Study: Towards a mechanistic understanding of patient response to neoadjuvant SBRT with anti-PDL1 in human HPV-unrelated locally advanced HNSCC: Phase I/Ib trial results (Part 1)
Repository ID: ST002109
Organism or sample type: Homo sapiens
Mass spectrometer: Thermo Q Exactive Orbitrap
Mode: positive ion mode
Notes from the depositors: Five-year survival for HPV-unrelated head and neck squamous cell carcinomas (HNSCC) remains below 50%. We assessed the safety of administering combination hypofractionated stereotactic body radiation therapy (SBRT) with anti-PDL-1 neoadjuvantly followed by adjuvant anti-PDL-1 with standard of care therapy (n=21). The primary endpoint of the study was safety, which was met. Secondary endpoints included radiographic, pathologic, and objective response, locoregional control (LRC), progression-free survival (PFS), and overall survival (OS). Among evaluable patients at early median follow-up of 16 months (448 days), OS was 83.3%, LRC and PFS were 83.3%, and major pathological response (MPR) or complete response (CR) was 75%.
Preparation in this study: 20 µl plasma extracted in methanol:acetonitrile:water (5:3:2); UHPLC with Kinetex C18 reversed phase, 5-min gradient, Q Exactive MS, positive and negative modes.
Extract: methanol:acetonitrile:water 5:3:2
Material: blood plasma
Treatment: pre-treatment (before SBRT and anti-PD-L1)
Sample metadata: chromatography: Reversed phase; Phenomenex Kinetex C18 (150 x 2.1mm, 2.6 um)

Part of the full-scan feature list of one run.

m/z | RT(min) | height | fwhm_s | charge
88.113 | 0.99 | 2.9e4 | 2 | -
100.510 | 0.99 | 2.5e4 | 4 | -
197.117 | 0.99 | 2.4e4 | 7 | -
150.055 | 0.99 | 2.4e4 | 7 | -
218.139 | 1.00 | 1.3e5 | 6 | -
226.084 | 1.00 | 4.1e4 | 11 | -
182.058 | 1.00 | 3.2e4 | 16 | -
137.071 | 1.00 | 2.9e4 | 21 | -
260.149 | 1.00 | 2.9e4 | 3 | -
73.029 | 1.00 | 2.7e4 | 7 | -
80.025 | 1.00 | 2.6e4 | 8 | -
162.007 | 1.00 | 2.3e4 | 4 | -
613.163 | 1.00 | 2.3e4 | 5 | -
363.036 | 1.01 | 2.3e4 | 2 | -
153.066 | 1.02 | 2.8e5 | 14 | -
120.045 | 1.02 | 5.0e4 | 10 | -
213.148 | 1.02 | 3.2e4 | 5 | -
166.050 | 1.02 | 2.8e4 | 10 | -
212.092 | 1.02 | 2.6e4 | 7 | -
211.133 | 1.02 | 2.3e4 | 2 | -
658.224 | 1.02 | 2.3e4 | 3 | -
179.107 | 1.02 | 2.2e4 | 3 | -
249.054 | 1.03 | 2.9e5 | 2 | -
94.547 | 1.04 | 3.7e4 | 36 | -
195.076 | 1.04 | 2.7e4 | 2 | -
100.510 | 1.04 | 2.6e4 | 2 | -
103.087 | 1.04 | 2.5e4 | 2 | -
135.102 | 1.04 | 2.2e4 | 4 | -
82.538 | 1.05 | 1.9e5 | 51 | -
129.055 | 1.05 | 1.2e5 | 4 | -
111.520 | 1.05 | 8.7e4 | 16 | -
110.522 | 1.05 | 2.6e4 | 5 | -
133.097 | 1.05 | 2.2e4 | 2 | -
100.012 | 1.06 | 3.2e4 | 11 | -
178.991 | 1.07 | 3.9e4 | 43 | -
100.033 | 1.07 | 3.0e4 | 10 | -
129.102 | 1.07 | 2.8e4 | 5 | -
595.135 | 1.07 | 2.6e4 | 2 | -
125.038 | 1.07 | 2.6e4 | 4 | -
111.056 | 1.08 | 1.5e5 | 68 | -
255.232 | 1.08 | 1.2e5 | 68 | -
137.987 | 1.08 | 1.1e5 | 33 | -
171.034 | 1.08 | 9.8e4 | 46 | -
360.150 | 1.08 | 9.8e4 | 21 | -
332.119 | 1.08 | 8.7e4 | 50 | -
280.162 | 1.08 | 6.0e4 | 64 | -
84.960 | 1.08 | 5.6e4 | 47 | -
102.014 | 1.08 | 4.5e4 | 47 | -
110.009 | 1.08 | 4.3e4 | 50 | -
141.983 | 1.08 | 3.6e4 | 44 | -
199.108 | 1.08 | 3.5e4 | 27 | -
168.102 | 1.08 | 2.9e4 | 37 | -
241.179 | 1.08 | 2.9e4 | 6 | -
221.117 | 1.08 | 2.8e4 | 8 | -
200.128 | 1.08 | 2.5e4 | 4 | -
157.989 | 1.08 | 2.5e4 | 9 | -
179.092 | 1.08 | 2.2e4 | 3 | -
182.985 | 1.08 | 2.9e5 | 55 | -
113.964 | 1.08 | 2.4e5 | 53 | -
130.008 | 1.08 | 2.2e5 | 47 | -
120.024 | 1.08 | 2.2e5 | 46 | -
200.972 | 1.08 | 1.6e5 | 56 | -
169.977 | 1.08 | 8.8e4 | 51 | -
153.998 | 1.08 | 5.9e4 | 25 | -
160.076 | 1.08 | 5.7e4 | 8 | -
153.033 | 1.08 | 5.5e4 | 40 | -
435.170 | 1.08 | 5.5e4 | 10 | -
111.985 | 1.08 | 5.4e4 | 45 | -
115.964 | 1.08 | 5.2e4 | 46 | -
199.133 | 1.08 | 3.9e4 | 59 | -
89.507 | 1.08 | 3.9e4 | 45 | -
411.093 | 1.08 | 3.9e4 | 17 | -
611.187 | 1.08 | 3.8e4 | 3 | -
83.537 | 1.08 | 3.7e4 | 15 | -
116.002 | 1.08 | 3.5e4 | 31 | -
154.967 | 1.08 | 3.3e4 | 13 | -
230.982 | 1.08 | 2.9e4 | 7 | -
83.038 | 1.08 | 2.9e4 | 6 | -
202.107 | 1.08 | 2.8e4 | 3 | -
359.028 | 1.08 | 2.8e4 | 10 | -
174.128 | 1.08 | 2.8e4 | 11 | -
237.221 | 1.08 | 2.7e4 | 6 | -
109.065 | 1.08 | 2.6e4 | 7 | -
217.106 | 1.08 | 2.4e4 | 4 | -
133.101 | 1.08 | 2.3e4 | 8 | -
85.077 | 1.11 | 2.4e5 | 48 | -
216.069 | 1.11 | 8.7e4 | 4 | -
111.092 | 1.11 | 5.4e4 | 56 | -
140.082 | 1.11 | 3.6e4 | 51 | -
113.108 | 1.11 | 3.0e4 | 5 | -
322.077 | 1.12 | 1.0e5 | 7 | -
231.061 | 1.12 | 3.7e4 | 6 | -
188.128 | 1.12 | 3.0e4 | 15 | -
172.170 | 1.12 | 3.0e4 | 15 | -
125.038 | 1.12 | 2.7e4 | 4 | -
113.096 | 1.12 | 2.4e4 | 4 | -
70.030 | 1.12 | 4.3e4 | 10 | -
183.113 | 1.12 | 3.1e4 | 11 | -
109.029 | 1.14 | 2.6e4 | 5 | -
168.016 | 1.14 | 3.6e4 | 38 | -
185.081 | 1.14 | 3.3e4 | 6 | -
130.077 | 1.14 | 3.1e4 | 43 | -
104.031 | 1.14 | 2.7e4 | 4 | -
182.092 | 1.14 | 2.5e4 | 5 | -
493.181 | 1.15 | 1.5e5 | 6 | 1
145.035 | 1.15 | 1.4e5 | 45 | -
176.013 | 1.15 | 1.3e5 | 46 | -
209.092 | 1.15 | 1.0e5 | 20 | -
315.093 | 1.15 | 9.1e4 | 34 | -
204.042 | 1.15 | 6.1e4 | 4 | -
146.053 | 1.15 | 5.8e4 | 63 | -
156.991 | 1.15 | 5.8e4 | 46 | -
185.983 | 1.15 | 5.1e4 | 40 | -
185.023 | 1.15 | 5.0e4 | 13 | -
412.055 | 1.15 | 4.6e4 | 6 | -
111.541 | 1.15 | 4.3e4 | 22 | -
230.982 | 1.15 | 3.3e4 | 4 | -
655.197 | 1.15 | 3.2e4 | 4 | -
188.092 | 1.15 | 3.1e4 | 10 | -
225.185 | 1.15 | 3.0e4 | 20 | -
129.091 | 1.15 | 2.8e4 | 19 | -
193.122 | 1.15 | 2.6e4 | 12 | -
613.163 | 1.15 | 2.6e4 | 16 | -
100.510 | 1.15 | 2.6e4 | 7 | -
163.112 | 1.15 | 2.3e4 | 3 | -
366.058 | 1.15 | 2.8e5 | 8 | 1
98.513 | 1.15 | 2.0e5 | 51 | -
388.135 | 1.15 | 1.3e5 | 6 | -
205.086 | 1.15 | 6.9e4 | 41 | -
199.029 | 1.15 | 6.8e4 | 45 | -
407.076 | 1.15 | 4.7e4 | 6 | -
357.066 | 1.15 | 3.2e4 | 6 | -
269.247 | 1.15 | 3.2e4 | 35 | -
107.086 | 1.15 | 3.2e4 | 11 | -
673.104 | 1.15 | 2.9e4 | 4 | -
201.148 | 1.15 | 2.9e4 | 8 | -
134.060 | 1.15 | 2.7e4 | 11 | -
730.244 | 1.15 | 2.6e4 | 7 | -
281.247 | 1.15 | 2.4e4 | 3 | -
372.066 | 1.16 | 1.0e5 | 9 | -
677.180 | 1.16 | 4.2e4 | 4 | -
595.135 | 1.16 | 2.7e4 | 6 | -
165.091 | 1.17 | 2.9e4 | 10 | -
164.067 | 1.18 | 3.8e4 | 17 | -
171.076 | 1.18 | 3.2e4 | 20 | -
539.146 | 1.18 | 3.1e4 | 11 | -
186.112 | 1.18 | 2.8e4 | 8 | -
594.158 | 1.18 | 2.6e4 | 10 | -
129.055 | 1.19 | 1.5e5 | 10 | -
111.064 | 1.19 | 2.3e4 | 7 | -
101.060 | 1.19 | 1.0e5 | 67 | -
100.012 | 1.20 | 3.2e4 | 21 | -
89.072 | 1.20 | 2.8e4 | 14 | -
150.055 | 1.20 | 2.7e4 | 14 | -
87.092 | 1.24 | 7.9e4 | 25 | -
126.103 | 1.24 | 6.6e4 | 47 | -
211.169 | 1.24 | 3.3e4 | 30 | -
135.117 | 1.24 | 3.0e4 | 32 | -
241.179 | 1.24 | 3.0e4 | 8 | -
159.102 | 1.24 | 2.8e4 | 22 | -
148.018 | 1.24 | 2.1e5 | 46 | -
184.986 | 1.24 | 9.3e4 | 48 | -
70.013 | 1.24 | 7.7e4 | 50 | -
130.967 | 1.24 | 6.6e4 | 41 | -
122.019 | 1.24 | 5.5e4 | 47 | -
100.025 | 1.24 | 5.4e4 | 51 | -
152.036 | 1.24 | 4.1e4 | 45 | -
141.051 | 1.24 | 3.9e4 | 42 | -
186.981 | 1.24 | 3.8e4 | 47 | -
129.074 | 1.24 | 2.8e4 | 8 | -
197.117 | 1.24 | 2.5e4 | 8 | -
115.070 | 1.24 | 2.4e4 | 9 | -
117.074 | 1.24 | 2.3e4 | 4 | -
188.092 | 1.24 | 2.3e4 | 9 | -
99.056 | 1.25 | 1.5e5 | 65 | -
129.055 | 1.25 | 1.3e5 | 2 | -
99.513 | 1.25 | 6.6e4 | 49 | -
83.537 | 1.25 | 3.5e4 | 17 | -
167.081 | 1.25 | 2.9e4 | 12 | -
182.092 | 1.25 | 2.6e4 | 21 | -
200.092 | 1.25 | 2.5e4 | 18 | -
202.107 | 1.25 | 2.4e4 | 4 | -
185.081 | 1.25 | 2.3e4 | 6 | -
125.038 | 1.26 | 2.7e4 | 2 | -
179.107 | 1.26 | 2.4e4 | 5 | -
128.951 | 1.28 | 1.6e5 | 51 | -
141.959 | 1.28 | 1.3e5 | 49 | -
129.055 | 1.28 | 1.3e5 | 7 | -
159.969 | 1.28 | 1.0e5 | 49 | -
149.060 | 1.28 | 9.7e4 | 23 | -
135.003 | 1.28 | 9.5e4 | 24 | -
126.972 | 1.28 | 6.5e4 | 53 | -
101.080 | 1.28 | 5.6e4 | 23 | -
102.971 | 1.28 | 5.2e4 | 36 | -
131.049 | 1.28 | 4.7e4 | 20 | -
83.038 | 1.28 | 2.9e4 | 7 | -
106.050 | 1.28 | 2.6e4 | 2 | -
237.221 | 1.28 | 2.5e4 | 6 | -
161.969 | 1.28 | 2.2e4 | 3 | -
128.019 | 1.28 | 1.3e5 | 50 | -
154.967 | 1.28 | 3.3e4 | 22 | -
103.087 | 1.28 | 3.2e4 | 8 | -
103.055 | 1.28 | 2.9e4 | 11 | -
76.077 | 1.28 | 2.6e4 | 8 | -
180.087 | 1.28 | 2.6e4 | 10 | -
107.050 | 1.28 | 2.6e4 | 9 | -
120.066 | 1.30 | 3.0e4 | 27 | -
80.025 | 1.30 | 2.9e4 | 32 | -
107.086 | 1.30 | 2.3e4 | 3 | -
80.949 | 1.31 | 4.1e4 | 23 | -
192.065 | 1.31 | 3.8e4 | 19 | -
211.133 | 1.31 | 2.6e4 | 7 | -
148.097 | 1.31 | 2.4e4 | 2 | -
165.091 | 1.31 | 2.3e4 | 6 | -
189.959 | 1.32 | 3.7e4 | 40 | -
164.067 | 1.32 | 2.7e4 | 3 | -
305.179 | 1.32 | 2.2e4 | 5 | -
103.039 | 1.32 | 8.8e4 | 60 | -
150.014 | 1.33 | 6.4e4 | 46 | -
271.074 | 1.33 | 6.2e4 | 21 | -
337.075 | 1.33 | 4.2e4 | 41 | -
120.981 | 1.33 | 3.9e4 | 41 | -
201.148 | 1.33 | 2.8e4 | 12 | -
389.973 | 1.33 | 2.8e4 | 18 | -
357.066 | 1.33 | 2.7e4 | 6 | -
201.076 | 1.33 | 2.7e4 | 10 | -
281.247 | 1.34 | 2.3e4 | 2 | -
79.019 | 1.35 | 2.2e5 | 51 | -
131.974 | 1.35 | 8.7e4 | 51 | -
237.221 | 1.35 | 2.5e4 | 3 | -
161.970 | 1.35 | 2.4e4 | 5 | -
151.087 | 1.35 | 2.1e4 | 3 | -
145.040 | 1.35 | 2.1e4 | 2 | -
217.106 | 1.36 | 2.4e4 | 6 | -
230.982 | 1.37 | 3.4e4 | 21 | -
117.074 | 1.37 | 2.5e4 | 6 | -
88.024 | 1.38 | 1.7e5 | 45 | -
110.522 | 1.38 | 2.3e4 | 3 | -
106.050 | 1.39 | 2.5e4 | 10 | -
171.065 | 1.39 | 2.3e4 | 4 | -
116.043 | 1.39 | 2.2e4 | 3 | -
88.113 | 1.40 | 2.8e4 | 5 | -
186.956 | 1.41 | 1.5e5 | 42 | -
162.007 | 1.41 | 3.6e4 | 33 | -
371.020 | 1.41 | 2.9e4 | 3 | -
202.107 | 1.41 | 2.8e4 | 6 | -
133.050 | 1.41 | 2.5e4 | 25 | -
148.097 | 1.41 | 2.2e4 | 5 | -
203.048 | 1.41 | 2.2e4 | 3 | -
595.135 | 1.41 | 2.2e4 | 6 | -
129.102 | 1.41 | 2.2e4 | 3 | -
118.032 | 1.41 | 2.1e4 | 7 | -
613.163 | 1.41 | 2.1e4 | 4 | -
146.961 | 1.41 | 2.0e4 | 9 | -
89.072 | 1.43 | 2.8e4 | 7 | -
114.972 | 1.44 | 7.4e4 | 52 | -
85.066 | 1.44 | 4.3e4 | 62 | -
100.033 | 1.44 | 3.1e4 | 23 | -
188.092 | 1.44 | 2.4e4 | 4 | -
145.041 | 1.45 | 2.2e4 | 3 | -
178.086 | 1.46 | 3.5e4 | 4 | -
116.043 | 1.46 | 2.0e4 | 3 | -
91.028 | 1.47 | 5.2e4 | 52 | -
199.988 | 1.48 | 2.8e5 | 40 | -
171.993 | 1.48 | 1.7e5 | 34 | -
176.972 | 1.48 | 1.6e5 | 40 | -
103.051 | 1.48 | 9.9e4 | 68 | -
148.977 | 1.48 | 9.7e4 | 38 | -
128.082 | 1.48 | 3.4e4 | 33 | -
297.242 | 1.48 | 3.3e4 | 22 | -
148.097 | 1.48 | 3.2e4 | 7 | -
121.040 | 1.48 | 3.1e4 | 6 | -
224.128 | 1.48 | 3.1e4 | 13 | -
129.074 | 1.48 | 3.1e4 | 10 | -
539.146 | 1.48 | 3.0e4 | 13 | -
180.087 | 1.48 | 2.9e4 | 8 | -
130.159 | 1.48 | 2.8e4 | 19 | -
237.221 | 1.48 | 2.7e4 | 9 | -
411.093 | 1.48 | 2.7e4 | 3 | -
241.179 | 1.48 | 2.7e4 | 14 | -
107.086 | 1.48 | 2.6e4 | 10 | -
81.034 | 1.48 | 2.6e4 | 5 | -
172.170 | 1.48 | 2.5e4 | 9 | -
150.055 | 1.48 | 2.4e4 | 10 | -
134.060 | 1.48 | 2.3e4 | 4 | -
263.087 | 1.48 | 1.4e5 | 13 | -
139.982 | 1.48 | 1.3e5 | 26 | -
137.071 | 1.48 | 3.2e4 | 36 | -
109.065 | 1.48 | 2.7e4 | 10 | -
162.998 | 1.48 | 2.7e4 | 14 | -
133.101 | 1.48 | 2.7e4 | 2 | -
263.149 | 1.48 | 2.5e4 | 8 | -
186.113 | 1.48 | 2.4e4 | 6 | -
112.067 | 1.48 | 2.4e4 | 4 | -
164.067 | 1.48 | 2.4e4 | 6 | -
129.102 | 1.48 | 2.3e4 | 3 | -
193.122 | 1.48 | 2.0e4 | 3 | -
83.050 | 1.49 | 3.7e4 | 60 | -
112.062 | 1.49 | 3.0e4 | 28 | -
73.029 | 1.49 | 2.7e4 | 17 | -
197.117 | 1.49 | 2.2e4 | 6 | -
213.148 | 1.52 | 3.2e4 | 35 | -
172.169 | 1.53 | 2.4e4 | 2 | -
156.966 | 1.53 | 3.1e4 | 27 | -
200.128 | 1.53 | 3.1e4 | 4 | -
359.028 | 1.53 | 2.8e4 | 12 | -
211.133 | 1.53 | 2.6e4 | 6 | -
179.107 | 1.54 | 2.5e4 | 8 | -
305.030 | 1.55 | 3.7e4 | 9 | -
225.185 | 1.55 | 3.3e4 | 11 | -
181.988 | 1.55 | 3.1e4 | 15 | -
165.091 | 1.55 | 2.5e4 | 9 | -
215.164 | 1.55 | 2.4e4 | 3 | -
323.980 | 1.55 | 9.9e4 | 12 | -
127.076 | 1.55 | 6.9e4 | 29 | -
667.176 | 1.55 | 3.9e4 | 24 | -
299.258 | 1.55 | 3.9e4 | 11 | -
73.066 | 1.55 | 3.3e4 | 49 | -
83.537 | 1.55 | 3.2e4 | 7 | -
374.098 | 1.55 | 3.1e4 | 25 | -
83.038 | 1.55 | 2.9e4 | 4 | -
221.117 | 1.55 | 2.9e4 | 27 | -
188.092 | 1.55 | 2.7e4 | 8 | -
142.123 | 1.55 | 2.6e4 | 10 | -
167.055 | 1.56 | 2.5e5 | 57 | -
434.169 | 1.56 | 1.7e5 | 15 | -
225.060 | 1.56 | 1.4e5 | 67 | -
221.051 | 1.56 | 1.3e5 | 12 | -
149.045 | 1.56 | 1.3e5 | 62 | -
464.131 | 1.56 | 1.2e5 | 23 | -
309.986 | 1.56 | 4.4e4 | 10 | -
436.166 | 1.56 | 3.8e4 | 3 | -
209.153 | 1.56 | 3.7e4 | 56 | -
256.060 | 1.56 | 3.4e4 | 3 | -
227.164 | 1.56 | 3.3e4 | 43 | -
216.048 | 1.56 | 3.2e4 | 9 | -
174.128 | 1.56 | 3.1e4 | 6 | -
613.164 | 1.56 | 2.7e4 | 2 | -
73.029 | 1.56 | 2.5e4 | 5 | -
595.135 | 1.56 | 2.8e4 | 5 | -
264.090 | 1.56 | 2.8e4 | 4 | -
168.102 | 1.56 | 2.7e4 | 4 | -
168.055 | 1.56 | 2.4e4 | 11 | -
156.042 | 1.57 | 8.7e4 | 18 | -
289.006 | 1.57 | 3.3e4 | 7 | -
227.022 | 1.57 | 2.4e4 | 5 | -
109.065 | 1.57 | 2.3e4 | 2 | -
306.014 | 1.58 | 4.8e4 | 10 | -
544.071 | 1.58 | 3.9e4 | 9 | -
325.977 | 1.58 | 3.7e4 | 5 | -
263.149 | 1.58 | 2.4e4 | 5 | -
257.074 | 1.59 | 2.1e5 | 9 | -
224.063 | 1.59 | 1.7e5 | 76 | -
215.043 | 1.59 | 5.5e4 | 9 | -
157.122 | 1.59 | 5.0e4 | 65 | -
382.989 | 1.59 | 3.7e4 | 12 | -
297.019 | 1.59 | 3.0e4 | 4 | -
159.065 | 1.59 | 2.9e4 | 5 | -
140.995 | 1.59 | 2.9e4 | 5 | -
169.097 | 1.59 | 2.8e4 | 6 | -
244.014 | 1.60 | 1.1e5 | 13 | -
153.055 | 1.60 | 3.6e4 | 57 | -
331.284 | 1.60 | 3.3e4 | 25 | -
75.045 | 1.60 | 2.6e4 | 5 | -
105.111 | 1.60 | 9.2e4 | 10 | -
187.000 | 1.60 | 7.6e4 | 8 | -
261.039 | 1.60 | 5.0e4 | 11 | -
109.522 | 1.60 | 3.9e4 | 10 | -
94.547 | 1.60 | 3.2e4 | 5 | -
286.008 | 1.60 | 3.1e4 | 5 | -
71.050 | 1.60 | 2.9e4 | 43 | -
197.117 | 1.60 | 2.9e4 | 6 | -
156.966 | 1.60 | 2.3e4 | 3 | -
165.091 | 1.61 | 3.0e4 | 3 | -
107.086 | 1.63 | 2.5e4 | 3 | -
363.035 | 1.63 | 7.4e4 | 15 | -
235.133 | 1.63 | 5.0e4 | 59 | -
221.117 | 1.63 | 3.1e4 | 3 | -
381.986 | 1.64 | 2.7e5 | 16 | -
464.083 | 1.64 | 8.8e4 | 13 | -
121.040 | 1.64 | 6.0e4 | 6 | -
276.004 | 1.64 | 5.2e4 | 14 | -
131.070 | 1.64 | 3.8e4 | 59 | -
185.154 | 1.64 | 3.8e4 | 61 | -
233.138 | 1.64 | 3.3e4 | 5 | -
138.066 | 1.64 | 3.0e4 | 8 | -
242.982 | 1.64 | 2.6e4 | 2 | -
168.055 | 1.64 | 2.4e4 | 3 | -
594.158 | 1.64 | 3.2e4 | 16 | -
127.075 | 1.65 | 7.1e4 | 2 | -
139.112 | 1.65 | 5.8e4 | 62 | -
133.097 | 1.65 | 4.9e4 | 12 | -
101.035 | 1.65 | 2.9e4 | 4 | -
120.066 | 1.65 | 2.8e4 | 3 | -
141.983 | 1.65 | 2.7e4 | 4 | -
202.107 | 1.65 | 2.7e4 | 8 | -
127.058 | 1.66 | 3.3e4 | 36 | -
194.117 | 1.67 | 2.0e5 | 3 | -
210.112 | 1.67 | 4.3e4 | 3 | -
175.031 | 1.68 | 7.2e4 | 7 | -
